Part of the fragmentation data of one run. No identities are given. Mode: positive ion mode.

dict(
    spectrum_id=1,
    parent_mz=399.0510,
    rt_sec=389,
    mass_to_charge=np.array([218.0808, 236.0912, 264.0868, 265.0907, 282.0962, 296.2953]),
    intensity=np.array([33, 5, 100, 10, 6, 16])
)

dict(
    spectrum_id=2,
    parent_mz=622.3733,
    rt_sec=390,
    mass_to_charge=np.array([244.1117, 256.2619, 258.1078, 290.1288, 308.2627, 319.1413, 337.0967, 341.2161, 364.9269, 403.0258, 424.2112, 443.8012, 491.1931, 540.0236]),
    intensity=np.array([24, 100, 91, 23, 27, 24, 26, 27, 23, 23, 29, 23, 30, 47])
)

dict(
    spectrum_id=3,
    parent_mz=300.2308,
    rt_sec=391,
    mass_to_charge=np.array([173.1313, 175.1086, 182.1009, 185.1371, 187.1079, 201.1292, 205.1485, 212.2343, 220.1693, 224.1519, 246.1850, 282.2774, 288.2221, 300.2303]),
    intensity=np.array([8, 8, 8, 15, 8, 9, 14, 11, 100, 9, 20, 20, 9, 40])
)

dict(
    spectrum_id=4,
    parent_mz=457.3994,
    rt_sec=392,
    mass_to_charge=np.array([217.1526, 265.2507, 282.2792, 323.0476, 341.0613, 380.3171, 381.3195, 398.3261, 399.3277, 400.3348, 457.3987]),
    intensity=np.array([3, 3, 5, 3, 3, 41, 11, 58, 19, 3, 100])
)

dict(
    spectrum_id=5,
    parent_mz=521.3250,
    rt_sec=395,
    mass_to_charge=np.array([191.0142, 207.1166, 228.9463, 239.2358, 240.2417, 249.1878, 285.0924, 307.1699, 308.2574, 309.2612, 351.3060, 375.3217, 397.3079, 519.3237]),
    intensity=np.array([7, 8, 9, 16, 7, 10, 6, 9, 100, 21, 11, 10, 38, 8])
)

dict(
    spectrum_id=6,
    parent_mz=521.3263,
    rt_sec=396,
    mass_to_charge=np.array([251.0846, 270.2228, 281.2682, 282.9750, 308.2593, 309.2625, 310.2624, 340.9993, 351.3064, 355.6962, 369.3019, 397.3034, 398.3107, 458.2825]),
    intensity=np.array([6, 6, 6, 9, 100, 43, 11, 6, 6, 7, 7, 36, 15, 7])
)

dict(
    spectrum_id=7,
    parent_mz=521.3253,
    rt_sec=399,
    mass_to_charge=np.array([192.0323, 207.0447, 239.2335, 256.2632, 257.2702, 280.2633, 298.2739, 308.2606, 395.2885, 427.2654]),
    intensity=np.array([7, 6, 4, 100, 13, 7, 8, 10, 5, 5])
)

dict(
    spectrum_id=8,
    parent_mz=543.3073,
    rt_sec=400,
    mass_to_charge=np.array([201.0170, 218.0429, 394.2677, 395.2943, 418.2826, 435.2791, 438.2602, 439.2665, 440.2662, 456.2744, 457.2755, 525.2874, 526.3090, 543.3093]),
    intensity=np.array([5, 16, 8, 6, 6, 10, 26, 9, 6, 81, 20, 7, 6, 100])
)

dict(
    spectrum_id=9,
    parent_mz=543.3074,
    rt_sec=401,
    mass_to_charge=np.array([201.0175, 218.0460, 227.1903, 237.1123, 287.0747, 369.1850, 394.2758, 438.2677, 456.2732, 457.2744, 458.2634, 525.3018, 541.3142, 543.3031]),
    intensity=np.array([11, 25, 9, 9, 9, 10, 11, 25, 70, 24, 12, 22, 9, 100])
)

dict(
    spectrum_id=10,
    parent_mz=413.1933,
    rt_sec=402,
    mass_to_charge=np.array([191.0337, 206.0810, 211.1262, 246.1538, 248.0763, 250.9356, 278.1429, 279.1028, 295.2062, 302.0965, 323.1202, 325.7988, 339.2135, 413.1939]),
    intensity=np.array([14, 16, 10, 13, 10, 22, 12, 11, 11, 10, 14, 13, 15, 100])
)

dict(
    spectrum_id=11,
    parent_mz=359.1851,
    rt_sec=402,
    mass_to_charge=np.array([190.0793, 197.0806, 202.0954, 203.1084, 223.1073, 225.1224, 234.1196, 241.0777, 247.0898, 251.1050, 281.1165, 296.2939, 297.2959, 357.2606]),
    intensity=np.array([5, 14, 5, 5, 5, 5, 9, 7, 6, 5, 7, 100, 12, 9])
)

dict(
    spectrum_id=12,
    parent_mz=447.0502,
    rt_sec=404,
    mass_to_charge=np.array([224.0732, 238.0859, 266.0803, 267.0836, 284.0933, 312.0865, 313.0888, 330.0997]),
    intensity=np.array([7, 6, 32, 9, 5, 100, 12, 7])
)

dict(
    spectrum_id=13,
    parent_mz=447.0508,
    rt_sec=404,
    mass_to_charge=np.array([266.0821, 312.0866, 313.0885, 330.0977]),
    intensity=np.array([24, 100, 13, 5])
)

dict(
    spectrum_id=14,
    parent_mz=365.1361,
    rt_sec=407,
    mass_to_charge=np.array([167.0821, 167.9999, 168.0865, 183.0309, 201.1828, 251.1369, 267.1396, 306.1080, 315.1567, 319.0114, 320.1018, 329.9789, 336.2000, 365.1372]),
    intensity=np.array([16, 22, 20, 16, 13, 11, 16, 13, 18, 11, 17, 12, 16, 100])
)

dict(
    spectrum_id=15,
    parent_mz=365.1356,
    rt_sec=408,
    mass_to_charge=np.array([180.8810, 191.1818, 197.1273, 203.1811, 212.9953, 232.0777, 247.1682, 271.1680, 284.2870, 288.9910, 293.1277, 316.2579, 357.2379, 365.1394]),
    intensity=np.array([7, 8, 7, 8, 6, 9, 6, 6, 7, 9, 8, 7, 11, 100])
)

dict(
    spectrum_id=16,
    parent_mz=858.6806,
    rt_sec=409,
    mass_to_charge=np.array([190.0889, 203.1798, 205.1910, 217.1957, 271.2392, 368.2677, 394.2707, 410.3033, 546.4384, 627.4887, 669.5392, 750.6199, 751.6188, 752.6055]),
    intensity=np.array([100, 40, 35, 35, 32, 33, 38, 33, 41, 31, 50, 82, 73, 32])
)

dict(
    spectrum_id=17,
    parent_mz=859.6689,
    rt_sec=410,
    mass_to_charge=np.array([189.1677, 191.1777, 203.1810, 217.1953, 231.2096, 245.2263, 259.1283, 273.2564, 274.1782, 313.1786, 327.1925, 750.6208, 751.6071, 752.6022]),
    intensity=np.array([21, 30, 44, 34, 34, 23, 28, 17, 22, 17, 19, 26, 100, 26])
)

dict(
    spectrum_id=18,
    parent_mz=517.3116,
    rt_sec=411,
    mass_to_charge=np.array([193.1210, 211.1335, 212.1379, 221.0828, 229.1454, 301.0789, 339.1817, 340.1842, 421.2591, 457.2795]),
    intensity=np.array([15, 100, 13, 10, 50, 4, 12, 5, 4, 8])
)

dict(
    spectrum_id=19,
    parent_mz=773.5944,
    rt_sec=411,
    mass_to_charge=np.array([191.0703, 205.1968, 215.1781, 217.1968, 231.1101, 231.2116, 245.2255, 287.1644, 327.1881, 341.2064, 423.2993, 533.3904, 683.5388, 684.5410]),
    intensity=np.array([37, 70, 32, 100, 43, 35, 44, 53, 72, 35, 40, 33, 100, 55])
)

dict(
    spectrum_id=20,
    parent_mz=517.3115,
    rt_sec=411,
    mass_to_charge=np.array([194.1256, 211.1329, 212.1354, 221.0809, 229.1424, 230.1457, 230.9025, 248.1513, 298.0240, 339.1693, 352.3565, 365.7119, 479.2519, 515.2402]),
    intensity=np.array([5, 100, 14, 6, 26, 6, 5, 5, 5, 6, 7, 7, 5, 8])
)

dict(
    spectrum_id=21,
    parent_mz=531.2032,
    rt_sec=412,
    mass_to_charge=np.array([267.0861, 285.1015, 285.1633, 300.1126, 303.1102, 413.1526, 451.3360, 456.9873, 477.2091, 495.2245, 496.2332, 497.2250, 529.4125, 531.2014]),
    intensity=np.array([6, 23, 7, 6, 12, 35, 10, 6, 8, 97, 19, 6, 6, 100])
)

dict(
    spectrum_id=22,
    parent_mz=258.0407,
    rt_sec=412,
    mass_to_charge=np.array([174.1738, 185.0135, 203.0199, 214.2104, 220.0247, 221.0301, 224.8242, 237.0479, 241.0501, 248.1009, 256.2586]),
    intensity=np.array([44, 42, 60, 41, 46, 100, 19, 42, 42, 50, 42])
)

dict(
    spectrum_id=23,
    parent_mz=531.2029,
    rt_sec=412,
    mass_to_charge=np.array([267.0883, 285.0978, 302.2629, 303.1141, 370.0605, 413.1432, 414.1521, 432.2621, 451.3329, 452.3250, 480.2472, 495.2277, 496.2268, 531.2023]),
    intensity=np.array([9, 13, 4, 8, 6, 16, 5, 5, 15, 8, 4, 100, 21, 71])
)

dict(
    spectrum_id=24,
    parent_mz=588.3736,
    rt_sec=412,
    mass_to_charge=np.array([185.0301, 304.0359, 365.1364, 479.2538, 495.1037, 495.2245, 496.2406, 497.2170, 513.2146, 531.2034, 532.2009, 533.1996, 534.2169, 585.4052]),
    intensity=np.array([5, 5, 6, 8, 5, 24, 10, 5, 5, 100, 11, 26, 6, 6])
)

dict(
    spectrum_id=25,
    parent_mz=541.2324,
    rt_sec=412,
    mass_to_charge=np.array([206.9882, 235.0953, 285.0994, 303.1132, 341.2140, 413.1453, 414.1990, 451.1660, 479.2614, 480.2696, 481.2547, 495.2279, 496.2260, 541.2308]),
    intensity=np.array([5, 4, 8, 12, 4, 8, 4, 4, 20, 16, 4, 46, 9, 100])
)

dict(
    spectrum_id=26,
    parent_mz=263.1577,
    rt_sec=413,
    mass_to_charge=np.array([184.1001, 185.1051, 207.0961, 208.0938, 222.1526, 247.1070, 261.1313, 263.1558]),
    intensity=np.array([10, 13, 100, 18, 13, 12, 6, 89])
)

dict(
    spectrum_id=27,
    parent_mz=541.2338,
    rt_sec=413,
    mass_to_charge=np.array([203.0270, 285.0993, 303.1224, 352.1662, 372.1567, 385.4581, 407.3275, 413.1661, 479.2606, 480.2708, 481.2663, 495.2274, 496.2387, 541.2269]),
    intensity=np.array([6, 13, 11, 7, 7, 7, 6, 11, 35, 17, 13, 34, 9, 100])
)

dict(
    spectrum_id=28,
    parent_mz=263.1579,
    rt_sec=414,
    mass_to_charge=np.array([201.9816, 205.0771, 207.0964, 208.1043, 208.1664, 209.0993, 261.1338, 263.1580]),
    intensity=np.array([13, 6, 98, 16, 11, 5, 9, 100])
)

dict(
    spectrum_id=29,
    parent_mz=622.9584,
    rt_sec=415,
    mass_to_charge=np.array([235.1201, 321.0042, 321.1844, 322.9721, 324.9731, 418.2032, 457.2225, 477.9951, 504.3286, 571.3211, 581.2628, 587.3391, 621.2372, 621.4391]),
    intensity=np.array([13, 7, 17, 100, 19, 8, 8, 12, 9, 9, 7, 7, 12, 7])
)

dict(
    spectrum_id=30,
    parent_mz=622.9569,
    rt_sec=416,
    mass_to_charge=np.array([231.1418, 293.1303, 321.1798, 322.9753, 352.0750, 377.6931, 384.2480, 427.0877, 490.0401, 503.8108, 539.9935, 570.8232, 590.3774, 621.3564]),
    intensity=np.array([10, 11, 36, 100, 11, 12, 13, 11, 13, 10, 14, 11, 13, 15])
)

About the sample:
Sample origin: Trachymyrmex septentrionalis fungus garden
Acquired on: maXis
Study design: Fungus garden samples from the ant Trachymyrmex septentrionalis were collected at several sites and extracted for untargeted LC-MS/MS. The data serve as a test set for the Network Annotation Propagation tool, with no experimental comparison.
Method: C18 reversed phase, ESI, maXis Q-TOF
Material: fungus garden
Extract: dichloromethane/methanol
Dataset: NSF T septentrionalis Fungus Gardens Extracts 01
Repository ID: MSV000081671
